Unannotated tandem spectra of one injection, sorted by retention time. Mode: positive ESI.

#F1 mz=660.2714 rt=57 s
-----
378.175=9
264.145=13
247.138=9
246.133=100
228.122=22
218.138=7
200.127=27
133.049=9
115.038=15
97.029=16
-----

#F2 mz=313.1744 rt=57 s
-----
255.148=51
249.145=71
235.109=42
175.119=41
158.090=30
155.082=39
141.101=40
127.086=100
116.070=34
110.072=63
-----

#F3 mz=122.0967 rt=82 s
-----
105.070=100
105.044=21
103.055=43
97.047=8
95.048=13
91.054=6
80.980=6
79.054=54
78.985=22
77.040=27
-----

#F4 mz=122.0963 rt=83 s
-----
106.075=12
105.070=100
105.046=17
104.058=11
103.054=41
95.048=8
90.946=8
80.057=6
79.053=27
77.038=40
-----

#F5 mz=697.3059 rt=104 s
-----
575.013=13
503.564=12
280.116=100
263.110=16
252.129=13
244.093=20
234.129=14
175.085=12
171.081=28
97.028=27
-----

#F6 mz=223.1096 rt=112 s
-----
213.046=7
166.084=7
144.122=8
142.067=7
136.934=15
120.079=100
113.958=7
105.891=8
103.053=15
84.083=9
-----

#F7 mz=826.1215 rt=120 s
-----
747.009=10
624.040=11
623.030=14
622.029=100
539.993=7
477.994=5
246.154=6
234.112=6
205.095=23
188.071=25
-----

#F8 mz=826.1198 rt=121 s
-----
623.032=21
622.029=100
621.913=4
540.007=5
280.119=4
205.098=20
188.071=36
146.061=4
115.038=3
-----

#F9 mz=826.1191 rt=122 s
-----
623.031=15
622.029=100
539.997=3
280.122=4
205.099=6
189.069=4
188.070=35
-----

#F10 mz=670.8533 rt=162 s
-----
635.326=20
634.327=58
521.268=14
301.193=24
300.193=100
245.128=18
217.134=17
201.124=99
173.130=59
136.077=16
-----

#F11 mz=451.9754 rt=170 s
-----
428.181=18
357.165=49
303.089=25
300.191=54
279.128=16
201.125=44
173.128=49
136.074=22
120.081=100
86.098=28
-----

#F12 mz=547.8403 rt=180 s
-----
433.254=16
418.764=21
376.719=35
376.215=60
371.137=15
362.217=27
353.232=22
327.688=22
183.149=21
86.096=100
-----

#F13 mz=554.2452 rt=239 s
-----
554.246=100
540.237=1
539.245=1
537.244=3
536.235=11
518.220=3
500.223=2
431.270=1
193.057=1
91.055=2
-----

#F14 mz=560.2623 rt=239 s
-----
560.262=100
558.249=6
554.249=2
523.217=2
522.207=2
479.086=1
392.993=2
337.250=2
147.117=1
143.124=2
-----

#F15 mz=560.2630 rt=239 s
-----
560.264=100
558.234=4
540.235=2
478.563=2
412.240=2
398.142=2
391.930=2
362.872=2
332.067=2
296.195=2
-----

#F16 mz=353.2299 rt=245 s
-----
353.229=100
273.151=8
268.900=11
264.057=8
252.195=10
236.075=12
202.119=9
196.008=8
194.875=10
122.066=11
-----

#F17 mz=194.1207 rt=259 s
-----
177.914=5
172.992=6
150.102=5
149.034=10
136.047=12
135.044=100
112.093=6
107.048=50
92.058=4
81.072=5
-----

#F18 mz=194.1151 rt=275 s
-----
170.956=7
164.062=7
152.080=9
137.062=7
136.048=19
135.043=100
133.068=9
113.968=7
107.048=54
105.070=7
-----

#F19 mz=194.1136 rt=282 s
-----
194.115=12
192.061=8
174.872=9
173.012=9
139.971=9
136.048=13
135.045=100
114.018=8
107.051=57
84.960=20
-----

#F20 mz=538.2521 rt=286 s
-----
538.250=100
520.237=14
520.187=7
506.235=8
502.222=7
500.942=6
486.750=6
220.893=6
151.072=6
127.004=9
-----

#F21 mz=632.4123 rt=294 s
-----
466.257=5
465.252=26
447.242=14
432.283=7
431.278=24
374.277=5
373.272=14
356.265=20
355.263=100
337.251=4
-----

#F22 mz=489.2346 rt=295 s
-----
465.256=100
454.264=30
453.254=88
447.241=59
432.277=31
431.279=59
429.226=28
411.217=16
319.244=18
80.948=47
-----

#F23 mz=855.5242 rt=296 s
-----
855.521=100
757.902=7
483.264=19
466.254=16
465.254=53
453.256=10
448.251=11
447.242=30
431.281=6
86.100=6
-----

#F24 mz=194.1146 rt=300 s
-----
188.926=5
176.939=7
159.051=6
146.097=4
136.046=6
135.044=100
107.049=80
105.034=8
84.961=7
80.946=6
-----

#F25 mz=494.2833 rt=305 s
-----
494.282=100
492.203=7
476.270=11
447.254=11
429.232=8
220.946=11
213.003=9
184.078=8
171.110=9
82.942=8
-----

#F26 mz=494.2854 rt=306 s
-----
494.288=100
417.858=7
376.226=7
305.052=8
261.079=9
221.943=8
220.939=10
212.146=7
187.997=9
85.076=8
-----

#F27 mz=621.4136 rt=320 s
-----
558.015=35
541.005=14
540.007=100
477.990=40
475.993=31
455.987=17
413.975=16
393.968=34
351.958=22
331.947=16
-----

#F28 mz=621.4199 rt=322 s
-----
558.011=36
541.011=13
540.006=100
477.990=42
475.991=22
415.970=17
413.975=19
393.970=26
351.957=12
331.953=17
-----

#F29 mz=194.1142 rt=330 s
-----
194.113=8
162.110=7
136.119=5
136.047=5
135.043=100
132.963=6
113.987=5
108.051=10
107.048=34
95.048=17
-----

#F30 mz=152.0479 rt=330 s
-----
150.077=87
132.001=38
125.106=100
118.918=39
111.090=53
111.011=66
107.073=47
98.063=75
96.077=36
-----

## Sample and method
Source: Cutibacterium acnes
Mass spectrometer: maXis
Preparation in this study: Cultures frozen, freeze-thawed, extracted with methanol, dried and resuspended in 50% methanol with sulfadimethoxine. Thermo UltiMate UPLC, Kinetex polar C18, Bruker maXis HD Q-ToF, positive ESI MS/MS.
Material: bacterial culture
Medium: fecal culture medium with bile salts
Time: 72 h anaerobic incubation
Method: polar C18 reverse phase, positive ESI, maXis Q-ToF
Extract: methanol
Strain: Propionibacterium acnes HL005PA1
Study: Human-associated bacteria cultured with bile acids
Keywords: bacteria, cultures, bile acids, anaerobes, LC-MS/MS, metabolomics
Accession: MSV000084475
